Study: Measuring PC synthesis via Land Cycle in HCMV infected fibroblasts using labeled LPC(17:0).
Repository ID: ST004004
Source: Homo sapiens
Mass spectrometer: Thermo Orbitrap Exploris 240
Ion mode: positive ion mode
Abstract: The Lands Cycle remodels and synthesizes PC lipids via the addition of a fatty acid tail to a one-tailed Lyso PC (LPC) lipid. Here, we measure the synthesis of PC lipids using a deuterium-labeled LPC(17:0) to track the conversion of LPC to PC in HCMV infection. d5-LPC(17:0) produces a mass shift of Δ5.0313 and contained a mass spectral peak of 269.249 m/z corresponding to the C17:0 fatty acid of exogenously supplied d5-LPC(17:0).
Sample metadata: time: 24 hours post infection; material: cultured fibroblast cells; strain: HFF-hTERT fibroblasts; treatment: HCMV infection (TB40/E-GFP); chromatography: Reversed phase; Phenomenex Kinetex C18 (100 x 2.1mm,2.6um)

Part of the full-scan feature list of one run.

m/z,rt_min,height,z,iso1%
450.3789,5.49,1.8e5,1,30
296.2948,5.49,1.3e5,-,-
534.4729,5.49,9.0e4,1,34
433.3525,5.49,8.2e4,-,-
481.3306,5.49,8.1e4,-,-
432.3684,5.49,7.6e4,1,26
298.3105,5.49,7.0e4,-,-
549.4160,5.50,2.2e5,2,57
283.2632,5.50,1.9e5,-,-
711.5005,5.50,1.4e5,1,32
742.5681,5.50,7.2e4,-,-
734.4969,5.50,7.0e4,-,-
715.5283,5.51,2.4e5,-,-
664.5103,5.53,7.6e4,2,90
527.4027,5.54,1.5e5,2,69
317.3050,5.55,4.3e5,1,27
309.2787,5.55,1.6e5,1,23
434.1697,5.55,1.0e5,-,-
417.3364,5.55,9.7e4,-,-
716.5312,5.55,8.8e4,1,28
705.4899,5.55,8.7e4,-,-
337.2714,5.55,7.3e4,-,-
710.4970,5.56,3.9e5,-,-
487.4469,5.56,1.8e5,-,-
736.5126,5.56,1.2e5,1,61
397.2922,5.56,9.1e4,-,-
693.6139,5.56,9.1e4,1,60
622.5742,5.56,6.7e4,-,-
698.5412,5.56,6.6e4,-,-
489.2249,5.57,1.5e5,1,38
505.3895,5.57,1.2e5,2,54
315.2317,5.57,8.0e4,-,-
683.5020,5.58,8.3e4,-,-
368.2470,5.58,7.1e4,-,-
539.5510,5.59,1.2e5,-,-
342.3367,5.59,1.1e5,-,-
724.5124,5.60,8.0e5,1,39
385.4153,5.60,2.4e5,1,21
589.5642,5.60,2.3e5,1,35
431.1693,5.60,1.2e5,-,-
709.5939,5.60,1.1e5,-,-
530.4206,5.60,1.0e5,-,-
327.1743,5.60,1.0e5,-,-
441.2982,5.60,7.6e4,-,-
649.4552,5.60,6.8e4,-,-
355.2519,5.61,2.3e5,-,-
363.1818,5.61,1.7e5,-,-
746.4943,5.61,1.5e5,-,-
551.4346,5.61,1.4e5,-,-
313.2049,5.61,1.3e5,-,-
400.1813,5.61,1.2e5,-,-
489.4153,5.61,7.2e4,-,-
301.2111,5.61,7.0e4,-,-
664.4547,5.62,2.8e5,-,-
423.2139,5.62,1.8e5,-,-
360.3467,5.62,1.6e5,-,-
295.1948,5.62,1.5e5,-,-
406.2976,5.63,6.4e5,-,-
368.4252,5.63,5.1e5,1,37
653.5026,5.63,3.9e5,1,30
664.5851,5.63,3.4e5,-,-
449.3406,5.63,2.3e5,-,-
430.2792,5.63,2.1e5,-,-
213.1850,5.63,2.0e5,-,-
445.3490,5.63,1.7e5,-,-
495.3078,5.63,1.2e5,-,-
363.2527,5.63,1.2e5,-,-
451.3003,5.64,7.0e5,1,29
1108.9319,5.64,6.9e5,1,53
343.3206,5.64,6.4e5,1,25
764.6056,5.64,5.0e5,-,-
450.3044,5.64,4.2e5,-,-
791.5994,5.64,3.9e5,-,-
421.3093,5.64,3.7e5,-,-
719.5782,5.64,2.3e5,-,-
311.1795,5.64,2.2e5,-,-
852.7279,5.64,2.2e5,-,-
485.4360,5.64,2.2e5,-,-
786.6438,5.64,2.1e5,-,-
384.3273,5.64,1.9e5,-,-
723.6104,5.64,1.8e5,-,-
423.2679,5.64,1.7e5,-,-
761.2206,5.64,1.6e5,-,-
429.0886,5.64,1.5e5,-,-
485.2723,5.64,1.4e5,-,-
429.3184,5.64,1.3e5,-,-
642.6030,5.64,1.2e5,-,-
472.4166,5.64,1.1e5,-,-
537.1659,5.64,1.1e5,-,-
769.5740,5.65,6.1e5,1,64
726.6414,5.65,3.3e5,1,55
446.3450,5.65,3.2e5,-,-
809.6098,5.65,2.7e5,-,-
327.3256,5.65,2.7e5,-,-
418.3892,5.65,2.2e5,-,-
299.2943,5.65,2.2e5,-,-
355.0699,5.65,1.9e5,-,-
798.6973,5.65,1.9e5,-,-
1011.8105,5.65,1.8e5,-,-
1080.9191,5.65,1.7e5,-,-
770.5353,5.65,1.5e5,-,-
721.4892,5.65,1.4e5,-,-
468.3151,5.65,1.3e5,-,-
805.6155,5.65,1.2e5,-,-
274.2740,5.65,1.0e5,-,-
572.4365,5.65,9.9e4,-,-
587.5073,5.65,8.7e4,-,-
516.3900,5.65,8.4e4,-,-
773.5877,5.66,8.7e5,1,41
750.5278,5.66,7.4e5,1,47
707.5990,5.66,4.8e5,-,-
399.3273,5.66,3.8e5,1,24
688.4989,5.66,3.3e5,1,28
763.5652,5.66,3.2e5,1,60
1107.9346,5.66,2.9e5,-,-
783.6134,5.66,2.7e5,1,65
807.5929,5.66,2.7e5,-,-
725.6106,5.66,2.6e5,1,45
441.3376,5.66,2.4e5,-,-
1472.1950,5.66,2.2e5,1,82
731.5970,5.66,1.9e5,-,-
790.6029,5.66,1.9e5,-,-
420.3485,5.66,1.9e5,-,-
345.3363,5.66,1.5e5,-,-
616.3972,5.66,1.4e5,-,-
613.1818,5.66,1.3e5,-,-
578.4180,5.66,1.2e5,-,-
299.0618,5.66,1.1e5,-,-
458.4007,5.66,7.7e4,-,-
251.1642,5.66,7.4e4,-,-
769.6476,5.67,7.6e5,1,49
784.6825,5.67,7.3e5,1,53
443.2679,5.67,6.2e5,-,-
249.2577,5.67,6.0e5,-,-
714.6237,5.67,5.4e5,1,53
801.5760,5.67,5.0e5,1,54
768.6322,5.67,4.2e5,-,-
767.6361,5.67,3.9e5,-,-
415.3576,5.67,3.6e5,-,-
446.4201,5.67,2.3e5,-,-
768.5770,5.67,2.1e5,-,-
783.6862,5.67,2.1e5,-,-
837.5617,5.67,1.8e5,-,-
690.4700,5.67,1.7e5,-,-
467.3513,5.67,1.6e5,-,-
772.5099,5.67,1.5e5,-,-
816.6400,5.67,1.1e5,-,-
615.5383,5.67,9.3e4,-,-
771.5743,5.68,8.0e5,1,47
397.2716,5.68,5.3e5,1,37
449.2849,5.68,4.5e5,1,27
424.3081,5.68,3.3e5,-,-
384.3158,5.68,3.0e5,-,-
469.3108,5.68,2.9e5,-,-
443.3891,5.68,2.8e5,-,-
798.7191,5.68,2.2e5,-,-
428.2793,5.68,2.1e5,-,-
500.4478,5.68,1.9e5,-,-
734.5321,5.68,1.6e5,-,-
296.2948,5.68,1.6e5,-,-
792.6024,5.68,1.6e5,-,-
466.2745,5.68,1.3e5,-,-
441.3727,5.68,1.2e5,-,-
517.2728,5.68,9.7e4,-,-
447.3479,5.68,9.1e4,-,-
484.3844,5.68,8.0e4,-,-
465.2497,5.69,2.6e5,-,-
511.2556,5.69,2.4e5,-,-
528.4794,5.69,1.6e5,-,-
533.2370,5.69,1.5e5,-,-
504.4429,5.69,1.5e5,-,-
810.6130,5.69,1.3e5,-,-
384.3062,5.69,1.2e5,-,-
473.2824,5.69,1.1e5,-,-
483.3467,5.69,1.0e5,-,-
429.2756,5.70,7.1e5,-,-
367.3359,5.70,2.6e5,-,-
444.2714,5.70,1.6e5,-,-
494.4566,5.70,1.4e5,-,-
677.5828,5.70,1.1e5,-,-
780.5941,5.70,9.2e4,-,-
385.0919,5.71,8.6e4,-,-
277.1798,5.71,7.9e4,-,-
772.6146,5.72,8.1e4,-,-
825.6778,5.73,4.0e5,1,49
711.6109,5.73,1.4e5,1,36
306.2768,5.73,1.4e5,1,24
402.3216,5.75,4.2e5,1,23
342.3367,5.75,1.7e5,-,-
327.2271,5.75,1.3e5,-,-
389.1977,5.75,1.1e5,-,-
1147.6713,5.75,8.0e4,1,47
486.4155,5.75,7.5e4,-,-
594.1605,5.75,7.5e4,-,-
1126.6920,5.75,7.2e4,-,-
331.3207,5.76,8.9e5,1,22
457.1849,5.76,6.9e4,-,-
321.2101,5.77,1.0e5,-,-
781.6325,5.77,9.0e4,1,44
374.3435,5.77,8.3e4,-,-
379.2989,5.77,7.6e4,-,-
743.5823,5.77,7.4e4,1,56
706.5020,5.78,2.5e5,1,46
711.5333,5.78,2.1e5,1,37
441.3548,5.78,1.3e5,1,32
753.6372,5.78,1.3e5,1,46
394.3466,5.78,1.2e5,1,33
616.4631,5.78,1.1e5,-,-
738.5287,5.78,1.0e5,-,-
419.3730,5.78,9.2e4,-,-
743.5588,5.78,8.6e4,1,33
883.7195,5.79,3.3e5,1,58
502.4618,5.79,2.9e5,1,38
383.3311,5.79,1.8e5,1,27
494.3606,5.79,1.0e5,1,29
764.5437,5.79,7.5e4,-,-
439.3569,5.79,6.6e4,-,-
823.6574,5.80,2.2e5,1,49
813.6006,5.80,1.1e5,1,82
336.3262,5.81,1.5e5,1,27
748.5489,5.82,3.2e5,-,-
299.2734,5.82,7.4e4,-,-
1151.7038,5.82,6.7e4,1,80
942.7643,5.83,1.0e5,-,-
305.2475,5.83,6.9e4,-,-
674.5050,5.84,1.2e5,1,34
325.3102,5.85,1.8e5,1,30
383.3158,5.85,1.1e5,-,-
395.3131,5.85,1.0e5,1,31
240.2686,5.86,3.4e5,1,20
941.7613,5.86,2.2e5,-,-
417.2742,5.86,1.2e5,-,-
377.1965,5.86,6.6e4,-,-
496.4123,5.86,6.6e4,-,-
1139.7049,5.87,7.6e4,1,84
355.3208,5.87,7.0e4,-,-
584.9420,5.88,7.2e4,2,74
999.8029,5.89,9.5e4,1,62
500.4056,5.89,8.5e4,-,-
1372.7959,5.89,8.2e4,1,83
736.5485,5.89,8.1e4,1,51
746.5332,5.90,2.9e5,-,-
481.2537,5.90,7.0e4,-,-
326.3416,5.91,7.9e4,-,-
543.2240,5.91,7.1e4,-,-
464.3733,5.92,8.9e5,1,27
435.3217,5.92,7.4e5,1,23
1169.7144,5.92,4.6e5,1,69
429.2402,5.92,4.1e5,1,27
261.1485,5.92,3.6e5,1,15
490.3891,5.92,2.2e5,1,42
778.5592,5.92,1.3e5,1,40
436.3421,5.92,1.2e5,-,-
422.3266,5.92,1.2e5,-,-
562.9291,5.92,8.7e4,-,-
529.4264,5.92,8.5e4,-,-
1057.8453,5.92,8.4e4,-,-
1191.6967,5.93,2.7e5,1,56
750.6006,5.93,1.2e5,1,45
554.4151,5.93,9.7e4,-,-
475.2364,5.93,8.1e4,-,-
618.4131,5.93,7.9e4,-,-
1213.6804,5.93,6.6e4,-,-
259.1903,5.94,6.2e5,1,16
762.5644,5.94,5.6e5,-,-
720.5174,5.94,4.1e5,1,42
783.5735,5.94,3.0e5,1,33
388.3423,5.94,2.6e5,1,31
752.5439,5.94,1.6e5,1,41
747.5365,5.94,1.5e5,-,-
288.9220,5.94,1.2e5,-,-
778.6182,5.94,1.1e5,1,57
241.1798,5.94,1.1e5,-,-
366.3239,5.94,1.0e5,-,-
340.3210,5.94,7.2e4,-,-
393.2980,5.96,5.9e5,1,30
458.4204,5.96,4.1e5,1,32
1356.7995,5.96,3.9e5,1,77
430.3892,5.96,3.0e5,1,25
383.3308,5.96,2.5e5,1,31
266.2843,5.96,2.5e5,1,20
1373.8267,5.96,2.2e5,1,87
757.5954,5.96,2.1e5,1,31
700.8857,5.96,1.9e5,2,72
711.8764,5.96,1.7e5,2,106
814.6041,5.96,1.3e5,1,51
462.2009,5.96,1.3e5,-,-
444.4046,5.96,1.2e5,-,-
418.3679,5.96,1.2e5,-,-
401.3415,5.97,7.1e5,1,25
345.3363,5.97,4.7e5,1,30
1378.7821,5.97,3.0e5,1,88
508.1883,5.97,3.0e5,1,39
423.3233,5.97,1.8e5,1,34
237.0794,5.97,1.1e5,-,-
414.4305,5.97,1.0e5,-,-
540.9156,5.97,7.9e4,-,-
399.3255,5.97,7.8e4,1,40
532.9043,5.97,7.5e4,-,-
763.5676,5.98,2.5e5,-,-
369.3516,5.98,1.6e5,-,-
776.2325,5.98,1.5e5,-,-
502.4615,5.98,1.3e5,-,-
777.2330,5.98,1.2e5,1,64
566.4414,5.98,1.2e5,-,-
691.4755,5.98,1.0e5,-,-
796.5444,5.98,8.6e4,-,-
370.3549,5.98,6.8e4,-,-
571.3969,5.99,3.8e5,1,36
550.4677,5.99,9.9e4,-,-
781.6109,5.99,7.5e4,-,-
1165.7161,5.99,6.7e4,-,-
1179.7166,6.00,1.5e5,1,58
795.6668,6.00,1.3e5,1,53
350.3417,6.00,1.2e5,-,-
1171.7434,6.00,6.7e4,-,-
760.6090,6.00,6.7e4,-,-
1197.6836,6.01,4.5e5,1,72
599.3458,6.01,2.2e5,2,79
1191.6663,6.01,2.1e5,1,56
1201.6981,6.01,1.7e5,1,74
607.3281,6.01,1.1e5,2,54
596.3377,6.01,1.0e5,-,-
1219.7103,6.01,1.0e5,1,59
1176.2037,6.01,8.8e4,-,-
777.6118,6.01,6.9e4,-,-
642.2104,6.01,6.7e4,-,-
752.5153,6.02,1.1e5,1,43
610.3364,6.02,9.7e4,2,65
1019.7708,6.02,9.2e4,-,-
1223.6813,6.02,8.3e4,1,49
606.4495,6.03,2.2e5,1,35
773.5522,6.03,8.7e4,-,-
853.7088,6.04,2.3e5,1,66
996.6458,6.04,1.3e5,1,57
429.0886,6.04,1.2e5,1,38
510.3891,6.04,7.9e4,-,-
1018.6283,6.05,7.6e4,1,81
369.3363,6.06,4.2e5,1,23
387.3470,6.06,3.7e5,1,27
383.2835,6.06,1.9e5,1,26
967.6327,6.06,1.4e5,1,61
404.3734,6.06,1.4e5,-,-
962.6776,6.06,1.4e5,1,70
792.5748,6.06,1.3e5,-,-
488.4673,6.06,7.1e4,-,-
323.2255,6.07,1.7e5,-,-
429.3728,6.07,1.4e5,-,-
341.2362,6.07,9.2e4,-,-
488.3759,6.07,7.3e4,2,67
629.4792,6.07,6.8e4,-,-
303.3046,6.08,3.6e5,1,27
884.5436,6.08,1.9e5,1,51
391.2134,6.08,1.6e5,-,-
329.2428,6.08,1.4e5,1,24
650.4756,6.08,1.4e5,1,50
607.4969,6.08,1.2e5,-,-
889.4990,6.08,9.9e4,1,72
268.2634,6.08,9.0e4,-,-
675.6762,6.09,9.0e5,1,43
321.3152,6.09,7.5e5,1,25
911.7502,6.09,3.3e5,1,47
1156.7378,6.09,2.9e5,1,32
1178.7203,6.09,2.1e5,-,-
254.2842,6.09,1.9e5,-,-
381.1674,6.09,1.7e5,1,29
975.7458,6.09,1.6e5,1,67
425.4464,6.09,1.5e5,1,43
459.2006,6.09,1.4e5,-,-
708.4894,6.09,1.1e5,-,-
697.4663,6.09,1.0e5,1,30
296.2947,6.09,9.3e4,-,-
282.2790,6.09,7.8e4,-,-
231.2107,6.09,7.7e4,-,-
1172.7616,6.09,7.7e4,-,-
697.6580,6.09,7.0e4,-,-
254.2478,6.09,6.9e4,-,-
367.3356,6.09,6.7e4,-,-
489.3130,6.10,2.7e5,1,43
523.2995,6.10,2.2e5,1,49
772.5488,6.10,2.1e5,-,-
506.4410,6.10,1.6e5,1,28
734.5327,6.10,1.4e5,1,42
878.7806,6.10,1.1e5,1,47
640.5510,6.10,7.4e4,1,55
527.1880,6.10,7.4e4,-,-
628.5510,6.11,9.0e5,1,47
776.5800,6.11,7.3e5,1,48
614.5354,6.11,4.5e5,1,36
673.5281,6.11,1.8e5,1,54
760.5486,6.11,1.6e5,1,47
425.3390,6.11,1.3e5,1,40
824.5447,6.11,1.2e5,1,66
385.3467,6.11,1.2e5,1,36
818.5895,6.11,1.0e5,1,51
631.4155,6.11,1.0e5,-,-
624.4199,6.11,9.3e4,-,-
492.3910,6.11,9.0e4,-,-
836.5442,6.11,7.6e4,-,-
600.5197,6.12,5.9e5,1,46
